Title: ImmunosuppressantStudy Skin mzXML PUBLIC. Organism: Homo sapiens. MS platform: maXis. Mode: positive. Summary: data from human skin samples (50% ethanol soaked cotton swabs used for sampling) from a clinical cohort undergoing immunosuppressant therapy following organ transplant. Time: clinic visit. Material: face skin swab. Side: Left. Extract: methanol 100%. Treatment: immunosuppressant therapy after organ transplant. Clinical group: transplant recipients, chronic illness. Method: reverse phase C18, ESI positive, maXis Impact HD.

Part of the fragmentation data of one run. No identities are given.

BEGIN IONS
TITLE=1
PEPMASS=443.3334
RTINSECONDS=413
109.1016 7
111.0459 7
123.1164 6
125.0587 6
133.0896 7
135.1167 6
161.0939 7
162.1344 6
191.0784 6
209.1167 6
280.2394 6
309.2783 6
441.2292 7
443.3327 100
END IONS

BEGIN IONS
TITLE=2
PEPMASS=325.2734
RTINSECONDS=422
85.0798 2
86.8709 3
95.0822 2
105.0726 2
184.2053 9
186.2219 100
187.2253 17
202.1038 3
209.1196 2
END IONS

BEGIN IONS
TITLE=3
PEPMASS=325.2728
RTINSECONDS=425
105.0678 18
137.1378 20
147.1051 21
160.9571 19
179.1019 18
184.1980 14
186.2208 100
187.2203 27
226.1316 18
281.1398 18
288.1921 17
323.1818 15
END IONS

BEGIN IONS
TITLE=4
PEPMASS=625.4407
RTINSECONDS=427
241.1551 7
299.1944 16
345.2370 5
393.9709 12
437.3397 7
455.9824 8
475.9914 6
477.9888 7
540.0065 11
541.0063 8
622.0279 100
623.0303 57
623.3995 5
623.4326 6
END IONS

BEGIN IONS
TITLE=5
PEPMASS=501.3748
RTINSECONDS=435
93.0706 3
124.9984 3
137.1333 3
179.0887 4
188.0950 3
189.1014 5
201.1004 4
229.1725 4
230.1080 3
411.2823 4
498.3389 4
499.2671 4
499.3812 7
501.3750 100
END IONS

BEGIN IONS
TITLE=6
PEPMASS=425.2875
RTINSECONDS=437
93.0695 8
97.0634 6
105.0700 7
121.0997 6
134.0954 7
147.1150 7
156.9828 6
219.1405 8
230.1989 6
322.3144 8
323.3203 6
324.3292 15
327.3144 9
425.2874 100
END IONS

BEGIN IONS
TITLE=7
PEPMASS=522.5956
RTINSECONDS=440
109.1007 5
123.1198 6
143.1089 5
145.0993 5
191.1032 4
241.1087 5
255.2308 5
270.3125 9
298.3482 10
299.3497 5
419.6769 5
441.3487 5
473.3818 5
522.5956 100
END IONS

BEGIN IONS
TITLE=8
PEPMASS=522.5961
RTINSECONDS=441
93.0560 4
109.1069 5
147.1149 5
161.1342 5
233.2239 4
255.1479 5
270.3199 6
298.3469 6
313.2763 5
351.1813 5
436.9525 5
503.9196 5
520.3687 5
522.5959 100
END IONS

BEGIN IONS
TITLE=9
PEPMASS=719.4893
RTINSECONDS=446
137.1380 9
184.0701 15
207.1027 15
241.1209 12
261.1504 11
293.1767 17
295.1680 13
307.1490 12
347.2549 15
419.2392 11
621.4238 10
701.4631 12
717.4727 28
719.4872 100
END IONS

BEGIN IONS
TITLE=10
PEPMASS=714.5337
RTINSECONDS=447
117.0831 9
131.0819 9
133.0840 18
243.1538 10
265.1179 9
268.1283 8
283.2333 11
283.2617 100
284.2677 34
393.3705 9
415.2270 14
455.3432 9
711.4279 10
712.4785 15
END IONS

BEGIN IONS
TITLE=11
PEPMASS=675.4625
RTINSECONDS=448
125.0965 15
175.1452 11
227.1268 8
284.2685 15
347.2522 11
349.2698 8
359.2115 8
393.2148 10
401.2372 8
505.3516 8
577.3776 8
613.3340 10
673.4539 21
675.4642 100
END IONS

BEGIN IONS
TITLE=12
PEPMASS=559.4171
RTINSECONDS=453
124.0873 5
131.0822 4
245.1171 3
261.1451 4
262.1489 4
283.1973 3
300.0685 4
301.2129 39
302.2159 9
347.2524 5
387.2116 6
493.3541 4
557.3787 6
559.4159 100
END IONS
